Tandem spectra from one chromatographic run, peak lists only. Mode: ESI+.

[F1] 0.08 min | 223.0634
65.9122	6
67.8897	6
89.0816	6
90.0988	8
104.8955	6
135.0796	8
144.1149	6
163.0750	14
177.0539	12
177.1263	7
205.0489	10
207.0325	13
223.0615	100

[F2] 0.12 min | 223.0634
65.9512	7
81.0425	8
84.9574	8
106.1131	8
135.1040	8
136.9049	7
144.0806	8
163.0752	10
163.1114	8
177.0892	15
205.0472	12
205.0846	11
223.0614	100

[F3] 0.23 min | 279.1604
57.0061	18
64.0871	19
75.9769	21
121.9948	18
149.0228	100
158.9728	18
167.0338	51
219.0652	19
219.1008	41
279.1611	32

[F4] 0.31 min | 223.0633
77.0846	7
99.0722	7
99.0771	7
105.8668	6
126.1128	7
135.0419	8
135.0793	7
141.9853	7
163.1107	8
177.0906	8
195.0636	11
199.0402	7
199.0567	7
207.0306	8
223.0618	100

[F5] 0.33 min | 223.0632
64.0932	7
81.9907	8
93.9531	7
95.0464	7
101.9669	6
135.0797	7
182.9564	9
205.0496	10
205.0866	8
207.0330	10
223.0615	100

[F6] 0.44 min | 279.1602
69.0002	19
74.1041	17
78.0140	21
82.0320	20
85.9520	20
143.0324	20
149.0229	100
149.1931	19
167.0330	36
184.2259	18
201.9778	18
205.0844	28
219.1009	20
233.1164	23
236.2180	21
261.1114	19
279.1606	34

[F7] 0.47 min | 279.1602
67.0049	12
121.1602	13
123.0823	12
140.8504	14
149.0228	100
149.1494	14
167.0336	30
199.7608	14
205.0862	19
205.1205	13
233.1167	18
240.2085	12
279.1603	23

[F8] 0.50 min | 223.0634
58.9622	7
107.8860	6
125.8814	8
177.0533	11
195.1162	7
207.0318	13
207.2051	7
223.0618	100

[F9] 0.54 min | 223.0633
74.1032	7
92.9467	8
101.9148	7
135.0794	7
140.0770	9
163.0387	14
163.0755	9
168.0938	8
177.0896	17
177.2004	8
181.0846	8
185.0294	9
209.8476	7
210.8554	8
223.0618	100

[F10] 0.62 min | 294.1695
160.0960	1
212.0910	1
244.1168	2
249.1231	1
262.1279	5
276.1184	1
276.1423	1
277.1183	1
277.1558	1
294.1718	100

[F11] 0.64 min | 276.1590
275.1377	1
275.1755	1
276.0010	1
276.0982	3
276.1212	24
276.1587	100
276.1935	23

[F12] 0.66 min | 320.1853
302.1406	1
302.1732	1
320.1876	100

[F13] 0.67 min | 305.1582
273.1224	1
287.1346	1
305.1555	100

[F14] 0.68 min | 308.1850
258.1326	1
276.1444	1
290.0983	1
290.1372	1
290.1776	1
308.1868	100

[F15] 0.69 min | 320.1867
274.1059	1
288.1246	1
302.1044	1
302.1426	1
302.1753	1
320.1869	100

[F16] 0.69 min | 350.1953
276.1255	1
286.1090	1
304.1224	1
318.1382	1
322.0949	1
322.1303	1
332.0786	1
332.1127	2
332.1581	2
332.1886	2
333.1087	1
350.1978	100

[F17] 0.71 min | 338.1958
130.0863	1
144.1025	1
160.0969	1
174.1131	1
235.0980	1
264.0854	1
264.1217	1
276.1247	1
278.1409	1
288.1459	1
292.0829	1
292.1202	1
293.1158	1
293.1501	1
306.1042	1
306.1552	5
320.0793	1
320.1158	3
320.1521	2
320.1862	1
321.1112	1
321.1463	1
338.1974	100

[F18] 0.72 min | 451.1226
57.9990	3
59.0419	4
60.0675	3
68.9662	3
78.9353	4
82.0591	4
83.0353	4
108.9952	4
156.9542	6
193.1760	4
201.0599	4
204.0637	4
248.8364	4
287.0539	4
307.9234	4
315.0877	5
359.1244	5
377.1279	4
387.1173	11
401.1353	7
405.1305	12
406.1170	4
415.1073	7
419.1488	7
433.1121	19
451.1239	100

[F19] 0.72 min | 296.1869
74.0452	1
102.0548	1
163.0143	1
222.1117	1
232.0962	1
236.0917	1
250.1079	1
264.1068	2
278.1023	2
278.1403	1
278.1760	1
279.0970	1
296.1864	100

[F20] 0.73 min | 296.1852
74.0452	1
98.9761	1
150.1261	1
182.0804	1
222.1162	1
236.0908	1
236.1280	1
238.0300	1
250.1272	1
264.1073	2
278.1028	1
278.1443	1
278.1758	1
296.1867	100

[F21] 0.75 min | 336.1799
63.9050	1
72.8828	1
74.0595	1
74.9513	1
104.9613	1
164.1611	1
209.8188	1
228.7571	1
254.0786	1
276.1225	2
290.1010	2
318.0985	3
318.1365	2
319.1284	2
336.1799	100

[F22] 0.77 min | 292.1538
53.9489	29
80.0682	32
95.9758	32
100.8915	30
112.1494	29
116.0699	59
130.0857	88
165.1611	27
174.1981	34
260.1120	46
274.1279	100

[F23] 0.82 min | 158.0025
97.0070	17
106.9913	19
125.0019	100
148.0178	6
158.0021	9

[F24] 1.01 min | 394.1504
154.0487	8
164.0695	9
217.1186	12
290.1019	13
303.0916	16
305.1115	14
307.1274	14
321.1089	17
331.0899	28
331.1292	22
332.1143	20
333.0544	8
333.1053	13
333.1430	16
335.0865	22
335.1234	31
349.1027	50
349.1330	38
350.1208	9
351.1177	16
351.1577	10
359.0858	28
359.1255	32
363.1188	21
377.0946	76
377.1342	100
377.1697	15
378.1223	16

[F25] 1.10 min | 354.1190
182.8424	8
225.0896	8
248.0899	9
263.1071	9
265.1205	18
266.1010	13
277.0836	8
277.1162	12
281.1159	20
291.1003	38
292.0815	18
292.1181	14
293.1125	8
293.1540	14
295.0944	21
295.1287	17
309.1088	65
309.1449	16
310.0938	15
319.0925	25
319.1295	14
320.1154	13
323.1252	8
323.1564	13
337.1042	100
337.1405	64
338.0896	22
338.1250	16

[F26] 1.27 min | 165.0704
119.0846	1
123.0802	2
137.0594	2
137.0699	1
137.0950	1
141.0646	1
147.0425	1
147.0792	1
165.0684	100

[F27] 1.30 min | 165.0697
105.0689	1
119.0845	1
123.0794	1
137.0584	1
137.0952	1
141.0638	1
147.0426	1
147.0795	1
165.0685	100

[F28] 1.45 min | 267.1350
63.0400	30
65.8923	30
67.0371	37
67.0422	33
108.1202	27
138.9101	33
140.0685	31
141.0386	36
178.0850	54
194.1148	56
204.1000	38
204.9187	29
206.0454	34
206.1160	38
219.0730	33
222.0744	60
222.1125	69
223.1056	72
250.1091	100
250.1170	89
250.1439	45
251.1008	56

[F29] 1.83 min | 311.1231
221.1286	2
222.1133	2
232.0968	1
233.0937	2
237.1243	2
247.1084	3
248.0915	4
249.1253	2
250.1071	2
251.1045	3
251.1410	2
252.0875	2
265.0864	2
265.1184	11
266.0995	6
267.1328	3
269.1144	2
275.1049	4
275.1423	2
276.0877	2
279.0981	3
283.0981	2
293.0815	2
293.1149	22
293.1511	5
294.0987	6
294.1344	2
311.1265	100

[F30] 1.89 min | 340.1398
152.0702	11
165.0542	11
210.0753	9
220.0952	13
234.1105	8
250.1066	11
251.1406	10
263.1033	15
264.0858	8
267.1009	12
277.0827	15
277.1179	20
278.1015	20
279.1345	13
280.0774	10
281.1128	29
295.0939	26
295.1287	63
296.1102	27
305.1133	37
305.1499	10
306.0971	21
309.1101	13
309.1421	7
323.0895	22
323.1242	100
323.1625	24
324.1058	32

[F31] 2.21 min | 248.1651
62.0403	1
176.1069	1
188.1064	1
202.0840	1
202.1225	1
206.0819	1
220.0938	1
230.0790	1
230.1149	1
248.1633	100

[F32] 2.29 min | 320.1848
123.0431	1
144.1002	1
204.1006	1
208.1320	1
230.1162	1
232.0975	1
246.0737	1
246.1107	1
256.0970	1
258.1113	1
259.1071	1
260.0880	1
274.1034	2
275.1025	1
275.1379	1
276.1312	1
288.0872	1
288.1361	1
292.1149	2
302.0695	1
302.1042	3
302.1445	2
302.1752	1
303.0974	1
303.1334	2
320.1851	100

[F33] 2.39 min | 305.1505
259.1096	2
259.1433	25
273.1227	1
277.1187	2
287.1031	4
287.1378	2
305.1534	100

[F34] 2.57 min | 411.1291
303.1323	17
304.1188	12
319.0900	12
319.1311	21
321.1476	14
333.1080	29
333.1472	12
337.1057	12
337.1420	26
347.1246	45
348.1101	13
349.1423	21
351.1206	37
351.1569	21
361.1052	26
361.1418	14
365.1370	46
365.1745	16
366.1208	16
375.1172	35
375.1593	25
376.1042	12
376.1432	13
379.1154	39
379.1538	29
393.1254	100
393.1721	69
411.1270	98

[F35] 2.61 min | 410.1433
305.1106	13
319.0908	13
319.1295	23
321.1448	15
329.1110	14
333.1096	27
333.1483	16
337.1034	19
337.1412	50
347.1219	38
348.1098	22
348.1471	14
349.1431	22
351.1195	33
351.1584	16
361.1046	27
361.1418	15
365.1353	59
365.1739	24
366.1217	18
367.1510	13
375.1159	41
375.1604	23
379.1112	42
379.1494	30
393.1259	100
393.1701	71
394.1510	14

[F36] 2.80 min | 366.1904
275.0999	2
277.1176	2
279.1348	2
289.1179	3
290.1013	2
293.1130	3
303.1312	4
304.1165	3
305.1505	2
306.1329	2
307.1287	7
317.1142	4
321.1078	4
321.1438	7
322.1264	3
323.1620	3
331.1271	3
332.1109	2
335.1233	9
335.1607	3
339.1591	2
348.1455	2
348.1815	2
349.1031	5
349.1396	23
349.1770	5
350.1206	4
366.1916	100

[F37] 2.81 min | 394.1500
243.0995	9
288.1205	8
289.1072	9
290.1004	8
303.0925	7
303.1282	8
316.1172	8
317.1088	19
321.1069	17
321.1427	10
331.1241	18
332.1143	11
333.1425	13
335.1222	35
335.1590	8
345.1082	11
349.0983	8
349.1373	45
350.1218	13
351.1587	11
359.1204	25
359.1583	13
363.1176	40
363.1555	15
377.1322	100
377.1711	37
378.1137	12
394.1503	15

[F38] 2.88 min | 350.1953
261.1252	3
273.1244	2
277.1172	3
287.1344	2
288.1232	3
289.1539	2
291.0978	3
291.1334	7
292.1152	2
301.1172	2
305.1129	7
305.1494	8
306.0981	2
306.1335	3
307.1294	2
307.1659	3
309.1094	2
309.1451	2
315.1304	3
316.1179	2
319.0939	3
319.1294	11
323.1255	3
333.1077	11
333.1453	22
333.1826	4
334.1291	6
350.1963	100

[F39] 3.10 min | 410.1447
304.1189	16
305.1107	15
319.1298	16
320.1508	17
333.1144	27
333.1451	29
337.1066	18
337.1417	24
347.1240	32
347.1635	19
348.1100	16
349.1365	21
349.1798	16
351.1205	41
351.1577	32
361.1051	15
361.1386	31
365.1355	48
365.1732	23
375.1203	24
375.1587	37
379.1142	35
379.1519	58
392.2104	18
393.1241	49
393.1692	100
393.2074	22
394.1508	18

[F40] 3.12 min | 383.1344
165.1017	16
218.1127	21
278.1026	19
291.0964	16
304.1179	20
305.1131	27
305.1482	21
309.1442	16
319.1262	36
320.1151	17
320.1518	17
322.1299	20
322.1693	17
323.1243	63
323.1624	23
333.1088	34
333.1469	19
337.1408	47
337.1792	16
338.1232	19
347.1241	30
347.1613	23
351.1189	64
351.1565	41
364.1420	26
364.1813	34
365.1396	84
365.1722	100

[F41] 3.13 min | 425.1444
255.0985	6
309.1443	7
319.1278	7
333.1064	9
333.1438	6
334.1280	6
335.1600	6
347.1248	19
351.1172	10
351.1536	8
357.1064	7
361.1373	15
362.1254	7
364.1375	6
365.1339	20
365.1701	8
375.1188	15
375.1548	6
379.1511	19
381.1627	6
389.1330	14
392.1364	6
393.1250	26
393.1723	12
406.1497	9
407.1408	39
407.1905	21
425.1420	100

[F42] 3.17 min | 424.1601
152.0702	22
182.8370	19
303.1349	31
315.1303	25
319.1283	20
320.1193	18
343.1231	26
346.1301	20
347.1259	51
348.1102	19
351.1224	34
351.1581	29
361.1401	33
364.1839	21
365.1372	70
365.1761	21
375.1218	41
378.1189	20
378.1586	19
379.1516	50
380.1356	23
389.1353	41
389.1767	23
393.1265	72
393.1673	53
407.1408	100
407.1888	78
408.1740	21

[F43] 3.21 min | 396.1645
291.1325	12
305.1115	20
315.1251	10
319.0910	10
319.1273	30
320.1118	11
323.1240	22
333.1065	15
333.1457	24
334.1263	18
335.1589	14
336.1443	13
337.1037	12
337.1391	51
347.1256	41
351.1193	23
351.1592	39
352.1371	20
361.1427	26
362.1223	16
365.0966	13
365.1342	71
365.1715	15
379.1150	21
379.1494	100
379.1881	23
380.1317	21
396.1661	44

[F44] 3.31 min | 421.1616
60.0794	21
62.0524	19
125.8776	25
138.1754	21
332.0791	24
347.1621	32
359.1609	27
361.1417	44
375.1567	40
377.1714	24
389.1287	86
389.1735	57
402.1938	26
403.1459	100
403.1895	68

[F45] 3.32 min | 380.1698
78.0409	2
92.8980	2
163.2108	2
206.9552	3
220.1333	4
229.1230	3
260.1284	4
288.0859	2
298.8911	3
307.1294	5
320.1148	4
321.1078	2
321.1459	7
331.1279	3
334.1311	4
335.1229	4
335.1609	5
340.1500	2
345.1439	5
349.1374	10
349.1737	3
362.1238	6
362.1597	9
362.1967	6
363.1176	6
363.1560	17
363.1957	6
380.1726	100

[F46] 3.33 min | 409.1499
60.0558	2
80.9330	2
85.1133	2
139.9314	3
154.8221	3
168.1823	2
331.1308	5
335.1263	4
335.1627	3
345.1464	3
347.2015	3
348.1093	2
349.1420	6
349.1797	4
359.1251	3
363.1583	7
364.1392	3
365.1280	3
365.1717	5
365.2115	5
373.1416	5
376.9652	3
377.1344	9
377.1748	9
390.1904	4
391.1514	18
391.1908	9
409.1522	100

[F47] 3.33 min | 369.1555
222.0762	11
234.1124	11
236.0917	12
246.1124	11
252.1240	17
274.1068	17
278.1013	32
288.1238	18
292.0808	12
292.1183	44
296.1104	26
306.1005	14
306.1347	40
307.1198	19
310.1260	34
316.1182	14
320.1135	34
324.1093	17
324.1447	43
325.1376	12
334.0931	25
334.1306	37
334.1656	16
335.1125	18
338.1198	62
352.1019	33
352.1403	100
352.1764	36

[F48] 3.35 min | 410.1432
168.9484	14
224.0924	15
293.1137	14
305.1179	20
319.1310	22
323.1288	15
323.1655	13
333.1093	15
333.1459	24
335.1612	14
337.1371	39
347.1253	26
351.1199	17
351.1550	46
361.1433	29
365.1359	28
365.1739	24
375.1586	29
379.1124	27
379.1546	54
379.1768	15
379.1932	18
392.1376	16
392.2102	24
393.1312	39
393.1703	100
393.2095	27
394.1495	17

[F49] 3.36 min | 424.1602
166.0852	22
208.0955	28
258.0524	19
284.2271	32
321.1422	23
330.0994	21
333.1446	22
338.1658	21
347.1239	24
350.1619	30
351.1570	63
361.1425	20
362.1228	20
364.1402	51
364.1781	22
365.1353	59
365.1746	48
375.1201	24
379.1512	50
392.1366	58
392.1776	31
393.1237	75
393.1668	56
406.1533	66
407.1343	84
407.1870	92
408.1659	32
424.1601	100

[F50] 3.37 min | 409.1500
54.9963	23
72.9024	22
92.1170	24
92.1220	23
96.9481	21
126.0501	22
129.8247	23
299.1055	22
303.1323	25
312.1309	23
315.1975	31
331.1322	36
342.0889	25
345.1447	32
347.1080	22
348.1449	44
349.1404	66
349.1795	36
363.1194	23
363.1561	69
373.1418	45
376.1396	24
377.1363	65
377.1737	74
390.1575	32
391.1049	22
391.1479	100
391.1886	54

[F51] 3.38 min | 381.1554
80.0688	19
97.1346	20
203.8979	22
218.2210	19
278.0331	19
304.1138	21
304.1496	19
307.1285	32
318.1313	20
321.1442	36
331.1269	35
334.1268	21
334.1624	32
335.1257	28
335.1594	40
344.1461	27
345.1429	35
348.1089	21
348.1458	34
348.1836	39
349.1404	80
362.1238	40
362.1606	28
362.1988	87
363.1145	33
363.1553	100
363.1949	44
364.1425	29

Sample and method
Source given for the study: environmental samples
MS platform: Q Exactive
Study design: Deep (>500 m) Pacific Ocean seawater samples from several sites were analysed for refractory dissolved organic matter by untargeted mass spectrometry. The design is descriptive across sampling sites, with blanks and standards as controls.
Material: deep seawater dissolved organic matter
Setting: California Current Ecosystem, deep water (>500 m)
Project: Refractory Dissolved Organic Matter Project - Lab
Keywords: dissolved organic matter
MassIVE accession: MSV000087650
